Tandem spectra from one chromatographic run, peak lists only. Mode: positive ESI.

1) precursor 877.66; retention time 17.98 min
833.63	999
789.72	475
729.53	290
555.64	192
832.80	174
554.62	162
773.77	145
553.65	125
817.73	92
788.76	84
747.53	81
831.63	69
572.85	62
495.52	59
573.67	53
859.54	51
787.63	46
493.55	43

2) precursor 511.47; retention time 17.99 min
451.40	999
433.45	484
493.52	438
397.42	166
415.41	111
379.45	89
475.47	48
257.35	31
469.55	31
423.48	31
377.37	30

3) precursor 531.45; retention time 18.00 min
513.40	999
453.45	705
435.43	521
471.48	327
495.47	254
399.41	134
417.33	107
449.36	88
229.29	78
381.44	76
425.50	57
452.47	52
269.38	51
363.46	44
215.23	39
281.36	33
395.44	31
361.49	31

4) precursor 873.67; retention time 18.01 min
829.60	999
569.62	538
785.63	461
725.65	242
769.74	136
855.65	81
509.54	69
813.65	61
743.71	58
811.63	45
787.58	43
665.63	37

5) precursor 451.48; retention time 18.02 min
433.47	999
415.49	161
377.45	108
405.55	106
381.35	102
335.30	70
363.51	63
423.48	59
395.48	53
379.50	49
309.32	43
393.35	40
361.47	39
307.40	38
353.42	37
327.38	34
291.28	34
311.39	32

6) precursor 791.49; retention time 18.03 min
747.61	999
773.55	732
731.68	231
451.56	229
729.59	196
687.58	160
243.47	123
469.55	100
379.50	99
755.61	86
701.38	79
397.40	61
643.67	59
685.67	53
629.63	51
669.19	44
571.58	43
453.37	43

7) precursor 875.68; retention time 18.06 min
831.62	999
787.56	522
553.54	305
727.62	276
771.63	161
571.60	147
493.48	107
815.75	84
745.74	80
857.75	57
789.70	57
570.57	52
569.47	43
511.53	38
667.54	33

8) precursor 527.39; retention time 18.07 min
449.45	999
467.36	976
509.53	462
431.56	170
395.47	100
491.53	87
413.44	54
411.45	50
349.39	40
195.04	34
247.42	32

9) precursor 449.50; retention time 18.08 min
431.55	999
319.44	323
347.34	209
293.28	163
291.29	161
413.48	153
361.45	138
403.55	126
377.50	119
251.27	104
408.19	90
389.37	85
253.27	83
255.34	69
223.10	66
365.38	66
333.25	61
331.31	61

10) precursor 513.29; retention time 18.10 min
453.48	999
435.51	793
495.51	629
417.41	181
268.19	157
399.43	149
381.39	111
477.35	86
452.45	49
441.53	44
379.52	42
259.29	42

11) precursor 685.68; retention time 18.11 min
625.62	999
449.41	992
467.40	432
667.64	314
431.52	271
626.70	163
641.64	127
347.32	102
685.47	71
219.12	67
413.49	50
377.45	39
599.54	36
363.47	34
553.51	33
361.29	32
319.47	30
607.59	30

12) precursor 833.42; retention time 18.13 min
815.78	999
773.53	369
433.45	223
511.07	213
789.63	210
833.65	186
788.72	174
711.84	151
339.61	128
755.31	117
745.40	110
801.53	102
571.63	97
790.66	93
511.72	90
607.36	88
823.98	82
688.03	60

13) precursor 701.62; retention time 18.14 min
683.61	999
641.52	420
643.61	150
701.62	38

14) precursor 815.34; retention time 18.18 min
797.64	999
755.61	905
771.63	596
737.56	499
433.54	398
711.65	287
451.48	284
727.53	215
770.94	149
511.50	136
415.47	125
667.55	124
493.55	110
693.66	108
397.41	97
701.47	87
379.29	71
475.68	64

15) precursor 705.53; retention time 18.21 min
687.62	999
469.39	496
451.44	270
487.47	130
669.67	79
647.55	60
379.50	56
363.56	44
615.60	43
661.46	36

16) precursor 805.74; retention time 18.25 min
761.70	999
787.59	825
743.57	579
569.56	62
725.67	60
769.67	53
587.67	49
491.65	44
701.66	39
745.75	38

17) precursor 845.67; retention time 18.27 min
627.65	999
827.68	523
801.71	428
609.64	269
783.76	213
741.57	155
785.75	125

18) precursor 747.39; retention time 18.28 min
687.61	999
729.67	828
686.66	813
433.41	651
451.45	556
703.68	536
415.51	421
702.64	390
669.50	292
728.69	287
685.55	258
511.60	242
469.55	231
615.61	202
529.60	190
661.62	163
614.59	153
554.68	152

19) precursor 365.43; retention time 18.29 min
262.22	999
307.32	919
125.95	174
240.29	48
347.32	32

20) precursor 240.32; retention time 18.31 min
183.15	999
108.82	961
94.91	813
82.92	244
80.96	200
165.09	178
240.33	173
123.01	170
212.18	153
84.95	110
222.08	100
184.09	47
98.88	42
199.01	34
78.78	33
197.89	30

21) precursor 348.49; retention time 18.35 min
228.39	999
256.26	837
118.93	670
240.16	400
212.29	264
230.36	226
183.05	144
330.46	136
238.32	68
116.92	65
257.25	56
227.74	48
331.50	39
305.16	39
291.25	34
304.04	33
241.44	32

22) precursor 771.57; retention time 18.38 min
727.64	999
553.57	438
667.57	315
711.77	106
493.51	92
753.60	53

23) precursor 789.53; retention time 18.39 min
745.65	999
729.49	627
771.78	430
727.61	350
685.66	111
433.52	92
493.51	85
451.53	74
553.74	65
415.34	51
571.61	42
789.71	30

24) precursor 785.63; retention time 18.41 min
741.65	999
681.59	581
725.62	386
699.54	89
567.55	75
621.52	51
507.62	45
723.64	41
767.66	41
639.68	36
697.65	30

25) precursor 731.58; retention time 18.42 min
671.64	999
435.53	245
713.64	225
417.49	166
495.50	89
687.63	82
477.52	80
653.57	80
453.63	76
399.60	55
513.69	30

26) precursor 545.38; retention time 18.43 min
527.43	999
467.43	349
485.46	294
449.44	140
283.37	137
509.49	128
431.47	108
413.53	90
301.32	65
439.51	62
411.39	60
395.43	57
265.31	46
255.25	41
377.49	40
259.38	38
421.50	37
303.39	31

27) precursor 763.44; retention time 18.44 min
703.65	999
467.45	994
545.52	985
745.55	795
519.40	722
527.55	687
479.45	469
681.57	468
485.52	348
283.19	302
403.32	296
717.63	291
670.09	291
413.35	251
449.41	241
431.53	239
719.58	191
749.50	185

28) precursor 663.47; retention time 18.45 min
603.52	999
549.39	560
435.49	503
585.59	462
453.41	337
645.47	238
567.51	217
417.49	207
381.36	169
399.49	131
271.36	130
363.47	120
513.42	101
253.27	95
607.35	89
546.82	86
289.15	82
287.14	81

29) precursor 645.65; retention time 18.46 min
585.56	999
435.48	508
453.51	382
417.44	247
513.49	199
495.49	179
399.46	110
627.47	96
567.52	96
477.48	95
337.34	46
529.35	31
549.63	31
309.28	31

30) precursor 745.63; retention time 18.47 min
701.66	999
727.60	625
683.53	333
527.52	329
685.60	314
509.56	190
449.53	154
467.47	71
641.65	61
623.54	59
709.54	57
745.77	51
431.49	45
491.59	38
687.68	35
665.54	32

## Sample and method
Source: Actaea racemosa
Instrument: LTQ XL
Sample: material: seed extract
Dataset: Analysis of botanicals and botanical supplements by LC-MS/MS-based molecular networking: approaches for annotating plant metabolites and authentication
